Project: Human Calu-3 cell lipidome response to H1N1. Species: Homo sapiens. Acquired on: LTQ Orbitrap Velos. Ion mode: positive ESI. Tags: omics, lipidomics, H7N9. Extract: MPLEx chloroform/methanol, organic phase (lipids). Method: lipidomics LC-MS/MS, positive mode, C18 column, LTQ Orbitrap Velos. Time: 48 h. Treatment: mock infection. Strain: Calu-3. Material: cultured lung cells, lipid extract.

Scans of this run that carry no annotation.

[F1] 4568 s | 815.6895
184.0050 : 100.0; 185.0547 : 7.3; 559.4879 : 6.4; 575.6149 : 7.3; 699.8450 : 9.0; 741.5736 : 11.7; 779.1998 : 9.9; 780.1285 : 6.6; 797.7847 : 56.2; 798.5587 : 20.8

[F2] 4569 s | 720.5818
184.0051 : 100.0; 482.2970 : 3.3; 537.5538 : 3.1; 579.6731 : 4.8; 594.4216 : 3.8; 660.3533 : 3.2; 662.5010 : 4.2; 702.4500 : 14.6; 703.5449 : 12.5; 712.3455 : 3.1

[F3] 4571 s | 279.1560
149.1102 : 16.7; 167.1184 : 27.6; 203.1895 : 8.9; 205.1419 : 100.0; 219.0780 : 15.5; 221.2212 : 10.6; 233.0702 : 16.3; 237.2363 : 15.7; 243.2567 : 10.0; 261.2202 : 85.4

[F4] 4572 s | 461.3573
141.1285 : 24.8; 289.1378 : 49.0; 303.1295 : 37.7; 321.1674 : 22.4; 401.1197 : 40.2; 403.2582 : 25.0; 405.3246 : 16.3; 442.3298 : 16.6; 443.3342 : 100.0; 444.2920 : 58.8

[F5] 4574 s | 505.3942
427.3807 : 5.1; 445.4176 : 30.2; 446.2698 : 7.0; 447.3184 : 19.7; 459.6933 : 5.7; 470.2892 : 6.6; 487.4730 : 100.0; 488.3636 : 38.4; 496.3536 : 8.1; 497.1241 : 26.8

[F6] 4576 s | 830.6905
183.9886 : 100.0; 812.6896 : 4.3; 813.6738 : 2.4

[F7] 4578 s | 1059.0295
728.6305 : 30.5; 808.0565 : 41.5; 844.8442 : 26.6; 970.0415 : 24.3; 1010.3523 : 26.0; 1016.0874 : 42.9; 1022.8239 : 28.7; 1040.3221 : 68.9; 1041.2223 : 100.0; 1050.7888 : 66.1

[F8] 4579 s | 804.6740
184.0653 : 100.0; 185.0288 : 5.3; 186.1219 : 5.7; 548.4476 : 2.7; 591.3274 : 4.9; 662.9801 : 3.7; 663.6198 : 3.7; 781.1132 : 2.7; 786.8661 : 12.0; 787.7771 : 7.4

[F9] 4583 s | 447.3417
99.0586 : 11.4; 141.0531 : 58.5; 148.9454 : 5.5; 289.0541 : 100.0; 307.1126 : 24.4; 387.0101 : 3.4; 402.4186 : 2.2; 429.4185 : 11.7; 430.5143 : 2.7

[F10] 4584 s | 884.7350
183.9944 : 100.0; 185.0633 : 6.1; 600.5530 : 4.0; 616.5718 : 3.6; 627.6132 : 3.9; 628.6582 : 4.8; 824.9982 : 3.7; 825.9142 : 4.6; 866.6575 : 12.0; 867.5791 : 9.2

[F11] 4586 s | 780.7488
104.1118 : 17.1; 146.9799 : 43.2; 184.0702 : 100.0; 205.9627 : 25.7; 260.7686 : 21.9; 393.3459 : 19.8; 559.5161 : 20.7; 597.4760 : 52.1; 663.2648 : 18.5; 672.3605 : 21.8

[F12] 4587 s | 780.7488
367.2502 : 19.8; 392.3530 : 26.5; 509.4765 : 13.0; 654.8176 : 14.3; 720.4846 : 20.5; 721.5869 : 82.6; 737.7870 : 26.6; 762.5852 : 40.6; 763.7174 : 100.0; 766.1136 : 15.5

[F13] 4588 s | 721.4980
184.1199 : 22.0; 185.0537 : 4.6; 335.2616 : 5.0; 364.3590 : 6.2; 661.6456 : 4.4; 663.7081 : 4.6; 664.4836 : 3.5; 704.8376 : 33.5; 705.5671 : 100.0; 706.5006 : 3.9

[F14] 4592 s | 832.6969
184.0281 : 100.0; 184.9539 : 29.7; 186.0629 : 14.5; 355.2997 : 9.4; 709.5038 : 8.5; 772.7565 : 6.9; 801.7745 : 12.2; 807.1573 : 7.9; 814.9905 : 16.8; 815.8463 : 6.5

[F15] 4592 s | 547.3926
121.0629 : 2.7; 133.0843 : 9.0; 165.0876 : 2.7; 193.0104 : 16.6; 248.2051 : 3.4; 263.0151 : 11.4; 291.2314 : 2.4; 292.2321 : 4.4; 305.1344 : 100.0; 467.2116 : 2.8

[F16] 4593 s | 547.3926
305.0800 : 100.0; 323.1069 : 22.4; 417.3238 : 7.7; 435.2403 : 55.3; 487.2254 : 5.4; 489.2781 : 7.3; 511.2286 : 2.7; 528.9400 : 4.9; 529.5724 : 18.9; 530.4238 : 45.5

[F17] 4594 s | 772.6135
183.9918 : 100.0; 504.5773 : 6.4; 674.7743 : 2.2; 712.7537 : 4.3; 715.5957 : 2.7; 729.7032 : 8.6; 740.4135 : 2.6; 741.8849 : 3.0; 754.7340 : 14.5; 760.4611 : 2.8

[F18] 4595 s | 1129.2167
486.4031 : 45.4; 831.5416 : 73.5; 848.7900 : 42.2; 926.7174 : 100.0; 995.0986 : 68.9; 1069.8826 : 51.5; 1075.2216 : 87.7; 1083.0942 : 52.7; 1102.1245 : 54.6; 1111.1757 : 89.1

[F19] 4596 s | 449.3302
141.0930 : 9.1; 291.1950 : 10.6; 389.2752 : 24.4; 391.2218 : 41.7; 403.3893 : 8.3; 405.2880 : 13.3; 419.3287 : 11.1; 431.3701 : 100.0; 432.2257 : 24.0; 432.9203 : 12.7

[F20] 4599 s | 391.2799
113.0806 : 26.6; 148.9252 : 88.6; 166.9747 : 17.2; 261.0063 : 23.8; 279.0939 : 100.0; 333.1515 : 2.8; 373.3870 : 7.1

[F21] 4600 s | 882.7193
184.0047 : 100.0; 392.4376 : 8.2; 599.6000 : 18.4; 600.5936 : 6.5; 625.7013 : 6.9; 626.6412 : 10.7; 797.7653 : 5.6; 822.7029 : 7.2; 823.7817 : 19.6; 864.7043 : 11.4

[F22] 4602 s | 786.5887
183.9628 : 100.0; 393.0462 : 2.3; 474.5619 : 3.3; 491.7979 : 2.3; 728.0234 : 3.2; 743.3350 : 2.2; 750.7035 : 6.5; 754.4419 : 2.4; 768.8042 : 19.0; 769.7185 : 2.5

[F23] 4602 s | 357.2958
95.0845 : 5.8; 115.0376 : 100.0; 224.9724 : 5.6; 268.9923 : 10.8; 285.0067 : 10.2; 286.0081 : 7.6; 287.0031 : 58.3; 314.9222 : 14.7; 332.9320 : 12.5; 350.9475 : 6.9

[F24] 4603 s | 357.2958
113.1325 : 9.0; 114.9345 : 28.2; 132.9556 : 18.0; 227.1646 : 17.0; 245.1558 : 100.0; 283.2449 : 9.5; 297.1854 : 15.7; 299.2191 : 10.2; 339.2136 : 54.7; 340.2527 : 10.1

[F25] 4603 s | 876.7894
95.0844 : 52.3; 97.1000 : 18.4; 109.0998 : 31.5; 121.0996 : 30.4; 123.1151 : 19.6; 135.1151 : 24.9; 146.9794 : 18.7; 184.0707 : 100.0; 265.2499 : 17.8; 577.5120 : 52.2

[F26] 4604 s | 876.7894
549.6438 : 4.1; 575.6713 : 4.8; 577.5828 : 100.0; 579.5898 : 3.6; 603.6289 : 36.1; 605.6418 : 8.4; 817.5975 : 29.0; 834.7163 : 3.6; 858.6545 : 4.6; 859.8262 : 28.3

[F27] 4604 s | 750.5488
95.0844 : 2.7; 184.0708 : 100.0; 185.0742 : 20.6; 186.0747 : 7.0; 316.8994 : 2.6; 361.2681 : 3.7; 387.2841 : 7.1; 398.9898 : 6.7; 399.9914 : 6.9; 400.9915 : 12.6

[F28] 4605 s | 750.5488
183.9724 : 100.0; 364.2850 : 97.8; 387.3516 : 68.6; 390.3566 : 93.4; 392.3326 : 25.3; 690.3944 : 43.3; 691.9750 : 63.6; 692.8990 : 26.9; 732.4196 : 93.7; 733.4727 : 62.5

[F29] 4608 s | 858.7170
183.9876 : 100.0; 184.9939 : 12.5; 186.1634 : 2.8; 717.7988 : 2.8; 798.6825 : 2.2; 814.6041 : 2.1; 840.7859 : 6.2; 841.7473 : 6.2

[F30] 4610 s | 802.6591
184.0013 : 100.0; 184.9977 : 2.8; 742.9542 : 2.8; 771.9056 : 2.0; 785.5422 : 2.9

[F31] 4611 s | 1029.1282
389.4485 : 17.4; 390.0682 : 63.0; 426.2391 : 21.7; 660.2731 : 14.8; 730.4564 : 15.8; 986.4397 : 14.8; 998.0576 : 17.0; 1010.5553 : 36.3; 1011.5684 : 100.0; 1012.2812 : 57.8

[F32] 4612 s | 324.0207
253.2224 : 3.8; 264.0080 : 100.0; 265.0247 : 53.9; 266.2888 : 4.1; 268.2172 : 6.1; 281.2161 : 3.8; 282.2909 : 3.0; 305.2731 : 6.3; 306.2444 : 31.8; 307.0967 : 11.8

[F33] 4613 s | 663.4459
439.1974 : 13.7; 495.2598 : 100.0; 551.3210 : 69.5; 607.3828 : 18.2

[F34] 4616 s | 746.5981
184.0338 : 100.0; 184.9586 : 2.2; 547.4843 : 8.8; 605.6130 : 23.7; 686.3971 : 2.4; 703.6211 : 3.3; 728.3275 : 7.2; 729.4663 : 6.3

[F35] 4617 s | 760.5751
184.0205 : 100.0; 281.0575 : 3.0; 283.1021 : 3.5; 505.1245 : 4.1; 547.3328 : 6.0; 619.6100 : 4.9; 700.4669 : 3.3; 702.7035 : 4.6; 742.3441 : 5.5; 743.3485 : 10.6

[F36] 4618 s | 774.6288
184.0748 : 100.0; 619.6247 : 3.6; 654.4994 : 2.7; 686.6721 : 2.9; 731.5447 : 9.8; 738.3689 : 2.5; 742.3041 : 4.4; 743.3655 : 2.6; 751.1669 : 2.4; 756.6230 : 8.7

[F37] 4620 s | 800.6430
184.0988 : 100.0; 659.6112 : 15.8; 740.4918 : 7.3; 741.6219 : 21.4; 757.6376 : 9.3; 769.0966 : 6.5; 778.9790 : 10.3; 782.1085 : 24.1; 782.8307 : 51.9; 783.6973 : 9.4

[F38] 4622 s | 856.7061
184.0324 : 100.0; 588.5021 : 2.1; 592.6143 : 3.1; 839.2198 : 3.7

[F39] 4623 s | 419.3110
109.0997 : 7.8; 117.0684 : 6.2; 135.0788 : 19.8; 149.0215 : 100.0; 205.9637 : 4.8; 314.7721 : 4.3; 360.8348 : 10.7; 361.1687 : 5.1; 401.2747 : 4.0; 403.6898 : 4.4

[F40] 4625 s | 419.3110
127.0440 : 53.0; 149.0070 : 13.4; 167.1659 : 3.1; 275.0897 : 100.0; 293.1237 : 34.5; 359.1979 : 7.4; 361.1463 : 5.8; 363.2955 : 3.6; 401.2598 : 30.4; 402.2409 : 17.2

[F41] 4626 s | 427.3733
101.0586 : 71.0; 111.0427 : 100.0; 121.0996 : 5.5; 129.0531 : 40.6; 139.1099 : 6.7; 185.1149 : 4.7; 222.9713 : 3.4; 300.9488 : 4.1; 312.9190 : 11.3; 329.9555 : 3.8

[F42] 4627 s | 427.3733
111.0385 : 4.4; 129.0377 : 13.0; 141.0444 : 2.5; 185.0270 : 4.4; 269.1640 : 100.0; 287.2440 : 25.8; 315.1913 : 8.9; 367.2081 : 5.0; 409.3300 : 14.5; 410.3008 : 8.9

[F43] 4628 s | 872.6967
183.9994 : 100.0; 573.5574 : 10.2; 575.6088 : 10.5; 599.5455 : 27.6; 687.8071 : 11.0; 813.0267 : 12.5; 837.9738 : 10.2; 839.9424 : 10.1; 854.7722 : 36.2; 855.7340 : 56.3

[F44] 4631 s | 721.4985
184.0135 : 100.0; 185.0809 : 10.5; 465.2642 : 3.8; 469.4334 : 3.4; 533.4469 : 4.8; 661.4462 : 11.2; 663.4343 : 4.3; 703.4911 : 21.5; 704.5094 : 9.1; 712.1219 : 3.8

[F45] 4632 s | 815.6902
184.0280 : 100.0; 185.2087 : 14.6; 559.7722 : 19.8; 755.5465 : 9.9; 757.6025 : 13.0; 758.3384 : 9.5; 783.7725 : 12.0; 785.9867 : 10.4; 797.7136 : 54.7; 798.5172 : 17.1

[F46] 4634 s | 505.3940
379.2618 : 11.0; 427.3066 : 13.2; 428.4599 : 8.0; 445.2386 : 49.3; 446.3217 : 22.0; 447.2892 : 33.3; 487.3945 : 100.0; 488.4614 : 71.1; 496.7183 : 34.4; 497.5583 : 11.0

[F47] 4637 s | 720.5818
183.9897 : 100.0; 579.5520 : 3.5; 594.4034 : 2.5; 660.3208 : 3.7; 662.4204 : 3.0; 702.5906 : 14.6; 703.5438 : 5.0

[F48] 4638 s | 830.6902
184.0251 : 100.0

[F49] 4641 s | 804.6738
184.0099 : 100.0; 184.9582 : 2.9; 591.4149 : 2.4; 619.3389 : 2.2; 663.6379 : 3.5; 688.3701 : 2.3; 720.7360 : 3.1; 745.4629 : 3.6; 786.5297 : 5.9; 787.4580 : 2.6

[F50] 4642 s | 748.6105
184.0135 : 100.0; 184.9645 : 9.0; 186.0330 : 4.3; 364.2761 : 19.5; 385.3427 : 6.5; 607.7122 : 6.0; 730.0426 : 6.0; 730.7615 : 15.6; 731.5194 : 8.2; 739.5016 : 4.9

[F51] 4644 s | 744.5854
184.0244 : 48.9; 504.5272 : 3.4; 603.5699 : 100.0; 684.5428 : 4.7; 685.7941 : 2.3; 726.5607 : 9.6; 727.5190 : 5.0; 735.1539 : 2.7

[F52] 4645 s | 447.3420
141.0840 : 63.7; 149.0328 : 6.4; 289.0810 : 100.0; 307.2654 : 33.4; 373.4133 : 3.6; 389.1839 : 5.1; 403.6578 : 4.3; 429.3285 : 17.9; 430.2379 : 5.3; 431.1681 : 5.2

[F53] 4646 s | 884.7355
183.9982 : 100.0; 184.9833 : 4.1; 599.7214 : 3.1; 601.9487 : 4.4; 602.6014 : 3.4; 628.2827 : 3.6; 824.5156 : 6.8; 825.6090 : 3.8; 866.9161 : 9.0; 867.6812 : 2.8

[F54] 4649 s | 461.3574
95.0846 : 10.8; 123.1157 : 6.4; 137.9989 : 18.9; 149.0214 : 40.4; 161.9994 : 6.3; 205.9678 : 8.0; 207.9690 : 6.3; 222.9736 : 100.0; 223.9751 : 31.4; 224.9755 : 21.9

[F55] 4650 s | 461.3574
141.1525 : 32.2; 155.1617 : 33.9; 289.1791 : 45.8; 303.2074 : 27.3; 307.3323 : 29.3; 321.2382 : 23.1; 401.3750 : 58.1; 403.3290 : 93.1; 443.3138 : 100.0; 444.3699 : 58.1

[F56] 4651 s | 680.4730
297.3238 : 10.5; 603.4179 : 11.9; 620.5308 : 14.5; 621.9408 : 23.7; 622.6312 : 10.3; 624.4525 : 39.3; 662.4310 : 100.0; 663.3873 : 84.4; 671.1119 : 17.8; 672.3449 : 10.4

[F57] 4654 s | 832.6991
184.0782 : 100.0; 185.0511 : 23.9; 186.1230 : 9.9; 355.2095 : 6.6; 503.3159 : 4.9; 691.9956 : 5.7; 773.5981 : 4.1; 774.2623 : 3.9; 814.6824 : 10.0; 815.6165 : 3.8

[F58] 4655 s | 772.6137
183.9788 : 100.0; 185.0622 : 5.3; 374.3014 : 4.0; 504.3342 : 6.8; 670.2509 : 4.0; 714.3972 : 4.5; 729.5571 : 15.2; 743.8773 : 3.8; 754.5048 : 9.3; 755.6982 : 4.6

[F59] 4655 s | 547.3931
95.0844 : 2.9; 121.0632 : 3.0; 133.0845 : 7.9; 193.0105 : 14.6; 248.2059 : 2.5; 263.0154 : 9.7; 291.2285 : 3.0; 292.2310 : 3.5; 305.1343 : 100.0; 467.2124 : 2.6

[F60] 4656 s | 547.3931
305.1089 : 100.0; 323.1301 : 17.8; 417.3017 : 7.4; 435.2307 : 64.5; 487.3680 : 7.8; 488.1883 : 3.5; 489.2801 : 9.2; 529.4717 : 17.3; 530.4294 : 45.6; 539.0197 : 6.1

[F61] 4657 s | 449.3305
179.1011 : 11.6; 289.2156 : 9.6; 290.1576 : 11.3; 389.0753 : 46.6; 391.0815 : 48.6; 403.3607 : 13.0; 405.6682 : 8.8; 431.3427 : 100.0; 432.3046 : 31.1; 439.8032 : 8.4

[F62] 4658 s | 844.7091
184.0070 : 100.0; 185.0347 : 6.0; 490.4784 : 5.8; 561.4597 : 5.3; 587.8824 : 5.7; 784.7601 : 17.1; 785.6281 : 5.5; 821.0941 : 5.1; 826.8069 : 24.7; 827.7089 : 5.4

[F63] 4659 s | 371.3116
101.0587 : 24.2; 111.0427 : 59.0; 116.9666 : 15.9; 129.0530 : 52.4; 133.0842 : 21.9; 195.0334 : 100.0; 266.9963 : 24.4; 285.0060 : 99.7; 285.9027 : 15.9; 355.0657 : 74.7

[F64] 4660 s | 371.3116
129.0035 : 12.4; 147.0757 : 12.7; 241.1586 : 16.1; 259.1407 : 56.4; 310.9560 : 3.4; 329.1523 : 2.4; 353.2034 : 8.1; 355.0511 : 100.0

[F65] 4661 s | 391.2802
113.0595 : 22.6; 148.9792 : 86.2; 166.9670 : 17.0; 261.0792 : 19.5; 279.0919 : 100.0; 333.1850 : 2.1; 373.1826 : 6.1

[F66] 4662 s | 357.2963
115.0374 : 100.0; 116.9669 : 7.6; 224.9747 : 9.8; 268.9920 : 16.6; 285.0062 : 18.7; 286.0056 : 15.5; 287.0029 : 93.5; 288.0011 : 7.9; 314.9226 : 13.7; 332.9344 : 10.6

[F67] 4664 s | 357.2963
114.9873 : 35.7; 133.0063 : 17.2; 227.1606 : 22.2; 245.2076 : 89.2; 269.0917 : 15.3; 283.2569 : 29.4; 297.0985 : 42.5; 313.1470 : 15.4; 339.2119 : 100.0; 340.2368 : 31.2

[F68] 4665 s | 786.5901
183.9657 : 100.0; 395.4102 : 3.3; 517.3358 : 4.4; 522.3458 : 6.6; 637.1967 : 2.6; 725.5793 : 2.5; 728.0358 : 2.7; 743.2988 : 4.8; 768.8041 : 8.0; 769.5333 : 5.3

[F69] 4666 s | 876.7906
575.8164 : 5.3; 577.6074 : 100.0; 597.5377 : 3.1; 603.6550 : 26.0; 605.6498 : 7.5; 817.7795 : 42.7; 818.8429 : 5.8; 848.9277 : 2.7; 858.6018 : 5.0; 859.8290 : 21.3

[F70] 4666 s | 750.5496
184.0709 : 100.0; 185.0743 : 20.3; 186.0751 : 8.1; 316.8994 : 2.5; 361.2691 : 4.1; 387.2847 : 7.0; 398.9900 : 7.4; 399.9912 : 7.3; 400.9917 : 15.3

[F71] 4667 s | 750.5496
183.9719 : 100.0; 184.9935 : 18.5; 361.2435 : 17.3; 364.2422 : 42.0; 387.2747 : 34.4; 390.3189 : 73.9; 691.8925 : 56.2; 707.5621 : 29.1; 732.6279 : 43.8; 733.4794 : 25.7

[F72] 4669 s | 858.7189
184.0097 : 100.0; 185.0717 : 8.6; 186.0757 : 4.1; 594.6310 : 2.4; 840.9492 : 4.6; 841.6548 : 6.4

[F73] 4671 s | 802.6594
183.9988 : 100.0; 696.9104 : 2.0; 743.1003 : 2.3; 759.8729 : 2.5; 784.8638 : 8.2; 785.7335 : 3.1

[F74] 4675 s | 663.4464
439.1977 : 13.9; 495.2596 : 100.0; 551.3208 : 68.4; 607.3829 : 18.8

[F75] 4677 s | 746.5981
184.0012 : 100.0; 184.9842 : 2.7; 547.2839 : 8.1; 605.6377 : 29.7; 703.4803 : 3.7; 728.6091 : 4.7; 729.5857 : 7.1

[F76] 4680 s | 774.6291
184.0905 : 100.0; 185.0712 : 5.2; 520.7827 : 2.4; 633.7838 : 4.1; 671.8807 : 2.5; 714.7531 : 3.1; 731.5791 : 8.0; 756.7461 : 10.4; 757.7147 : 2.7; 766.1941 : 2.5

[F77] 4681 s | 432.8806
208.9798 : 6.5; 210.9091 : 11.3; 318.9537 : 10.4; 320.9092 : 100.0; 322.9109 : 74.0; 372.3102 : 2.5; 414.3477 : 4.2; 415.2374 : 19.9; 416.3675 : 2.2

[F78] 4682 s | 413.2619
255.1854 : 16.9; 269.2648 : 20.9; 301.1215 : 100.0; 353.1874 : 41.0; 354.1610 : 11.1; 355.0811 : 32.3; 371.1146 : 23.3; 377.3423 : 13.7; 394.7729 : 12.7; 395.4048 : 51.9

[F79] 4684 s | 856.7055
183.9692 : 100.0; 588.4554 : 3.3; 592.5912 : 2.1; 838.8888 : 3.7

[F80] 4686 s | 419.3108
127.0287 : 47.1; 148.9502 : 13.2; 275.1188 : 100.0; 293.1555 : 31.4; 359.2641 : 15.0; 360.2771 : 4.9; 361.1335 : 4.8; 378.1254 : 4.5; 401.2666 : 29.2; 402.2235 : 18.1

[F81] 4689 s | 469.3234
329.1920 : 52.6; 359.0850 : 21.6; 409.2275 : 100.0; 410.4303 : 42.8; 411.2802 : 16.1; 427.2838 : 30.6; 439.3842 : 28.0; 451.3274 : 77.5; 452.3604 : 63.4; 460.1678 : 21.8

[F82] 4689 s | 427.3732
101.0585 : 49.4; 111.0427 : 100.0; 129.0529 : 62.1; 147.0634 : 4.7; 185.1148 : 8.1; 203.1252 : 4.0; 207.9633 : 3.4; 269.2068 : 5.8; 300.9486 : 3.7; 312.9158 : 4.0

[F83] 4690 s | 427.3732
111.0115 : 4.5; 129.0096 : 11.9; 269.1546 : 100.0; 287.1922 : 29.7; 297.2208 : 4.1; 315.2771 : 10.7; 367.0436 : 11.1; 369.1548 : 3.9; 409.2784 : 18.3; 410.3010 : 8.6

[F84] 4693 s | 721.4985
183.9892 : 100.0; 185.0629 : 8.0; 586.9786 : 7.0; 595.4932 : 6.3; 603.1710 : 6.2; 645.2218 : 4.8; 661.3279 : 22.9; 663.0806 : 5.4; 703.5867 : 20.6; 704.4695 : 6.8

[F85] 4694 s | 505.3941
445.1481 : 36.4; 446.2379 : 19.2; 447.2289 : 27.2; 459.3217 : 14.8; 462.2823 : 9.4; 463.0801 : 9.7; 483.7416 : 9.4; 487.4985 : 100.0; 488.4575 : 50.7; 496.9003 : 29.1

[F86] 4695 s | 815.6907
184.1077 : 100.0; 185.1393 : 13.2; 753.7261 : 15.4; 755.4100 : 11.3; 756.5824 : 11.0; 757.2321 : 7.6; 771.9613 : 7.9; 797.6143 : 48.8; 798.6628 : 25.9; 807.8749 : 9.4

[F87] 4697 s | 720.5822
184.0183 : 100.0; 579.7421 : 5.6; 594.5208 : 2.6; 660.4890 : 6.1; 662.2554 : 6.7; 673.3740 : 2.3; 701.6899 : 3.3; 702.5497 : 11.3; 703.6200 : 6.6; 711.4569 : 2.5

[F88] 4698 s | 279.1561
135.0925 : 7.2; 149.1581 : 18.6; 167.0289 : 8.0; 205.0136 : 99.9; 219.1503 : 24.2; 233.0637 : 10.8; 237.0222 : 12.9; 243.2937 : 10.5; 261.1801 : 100.0; 262.0841 : 22.2

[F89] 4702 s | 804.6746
183.9326 : 100.0; 185.1043 : 4.6; 548.4875 : 4.0; 566.3448 : 3.5; 591.5162 : 2.7; 745.5673 : 4.2; 746.5569 : 2.9; 786.4885 : 9.8; 787.4899 : 7.8; 799.9043 : 2.6

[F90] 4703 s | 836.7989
537.5544 : 8.8; 653.5820 : 7.0; 774.8702 : 7.1; 776.2874 : 11.5; 777.6140 : 100.0; 778.8517 : 11.6; 793.5902 : 9.7; 804.4923 : 4.9; 818.4230 : 11.9; 819.3197 : 20.4

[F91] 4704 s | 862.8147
96.0688 : 4.1; 184.0707 : 100.0; 185.0740 : 25.4; 186.0752 : 16.2; 197.0683 : 4.6; 316.6910 : 4.4; 619.5153 : 4.5; 626.4567 : 4.1; 657.8223 : 4.8; 749.1010 : 4.6

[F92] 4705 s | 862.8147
563.7556 : 45.6; 578.0176 : 25.6; 679.6381 : 22.6; 775.6522 : 57.0; 803.0833 : 73.3; 803.7657 : 36.2; 816.8149 : 24.4; 819.9937 : 24.2; 844.9081 : 100.0; 846.1146 : 65.7

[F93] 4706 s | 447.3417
99.0577 : 9.0; 141.0698 : 44.2; 148.9855 : 5.8; 289.0819 : 100.0; 307.1922 : 25.1; 387.1774 : 8.9; 389.0903 : 4.2; 429.3512 : 24.4; 430.5292 : 7.9; 431.2058 : 2.8

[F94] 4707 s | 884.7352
183.9674 : 100.0; 592.5505 : 2.5; 601.8011 : 4.5; 617.5337 : 2.5; 824.6267 : 10.1; 825.4783 : 2.4; 826.6559 : 2.4; 849.2570 : 2.7; 866.2552 : 3.9; 867.0370 : 5.1

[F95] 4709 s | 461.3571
95.0841 : 10.6; 109.0998 : 9.1; 137.9988 : 27.2; 149.0212 : 51.1; 161.9984 : 14.3; 179.0245 : 22.7; 222.9731 : 100.0; 223.9755 : 29.0; 224.9743 : 17.6; 459.1812 : 18.9

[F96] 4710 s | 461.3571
141.1248 : 33.6; 155.1335 : 27.4; 289.1549 : 58.9; 303.1954 : 28.8; 401.1965 : 50.9; 403.2512 : 76.2; 425.3922 : 17.9; 443.3589 : 100.0; 444.2272 : 17.1; 452.4904 : 17.6

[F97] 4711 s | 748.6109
184.0259 : 100.0; 185.0338 : 7.9; 364.3508 : 10.9; 385.2705 : 6.5; 563.6669 : 4.7; 607.6971 : 4.7; 688.0935 : 3.8; 689.9723 : 5.6; 730.5762 : 14.7; 731.6107 : 4.8

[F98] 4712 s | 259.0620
156.9744 : 14.3; 185.1337 : 25.7; 187.1923 : 17.1; 199.1542 : 43.5; 213.2159 : 36.4; 215.1159 : 12.4; 216.9764 : 25.0; 227.1609 : 20.0; 241.2259 : 100.0; 242.1161 : 42.5

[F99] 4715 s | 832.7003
184.0227 : 100.0; 185.0494 : 11.3; 186.0750 : 6.3; 281.0859 : 3.1; 355.1772 : 8.1; 772.6666 : 4.0; 773.7716 : 2.8; 774.9399 : 4.5; 814.5657 : 11.6; 815.3885 : 3.3

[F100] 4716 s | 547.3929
305.1331 : 100.0; 323.2015 : 22.9; 417.3117 : 6.1; 435.2404 : 51.9; 487.2023 : 8.6; 489.2215 : 7.7; 528.9280 : 4.8; 529.5461 : 13.1; 530.3884 : 35.5; 538.7101 : 3.4
